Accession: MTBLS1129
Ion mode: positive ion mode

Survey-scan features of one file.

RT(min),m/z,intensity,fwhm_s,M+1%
8.16,872.537,1.2e4,4,43
8.16,625.519,5.5e3,22,46
8.17,305.158,3.3e3,18,-
8.17,362.339,3.0e3,3,-
8.17,349.182,2.9e3,43,-
8.17,465.392,7.1e3,3,-
8.17,670.420,3.4e3,11,-
8.17,401.338,2.4e3,5,-
8.18,236.070,4.4e3,6,-
8.18,158.154,3.0e3,83,-
8.19,681.578,4.6e3,4,-
8.19,236.073,4.5e3,10,-
8.19,789.621,3.2e3,13,-
8.20,590.449,4.7e3,4,37
8.20,612.437,3.3e3,4,-
8.20,546.397,2.5e3,8,-
8.20,746.598,7.2e3,56,-
8.20,651.564,5.2e3,3,38
8.21,788.615,9.1e3,16,-
8.21,590.456,4.9e3,5,34
8.21,271.158,2.4e3,7,-
8.21,196.312,3.2e3,48,-
8.22,310.310,2.1e4,12,18
8.22,677.569,2.6e3,3,41
8.22,383.203,7.1e3,19,-
8.22,363.326,4.0e3,2,-
8.22,772.609,3.4e3,14,-
8.22,280.095,3.0e3,2,-
8.23,403.319,3.5e3,3,-
8.23,719.626,1.1e4,4,48
8.23,512.503,3.6e3,5,37
8.23,496.375,2.8e3,2,-
8.24,354.285,6.6e3,72,-
8.25,217.104,4.9e3,4,-
8.25,516.388,3.3e3,26,41
8.26,494.565,6.9e3,4,36
8.28,889.526,7.2e3,20,-
8.28,463.375,6.4e3,3,27
8.28,747.603,3.1e3,53,-
8.29,818.605,2.6e3,3,48
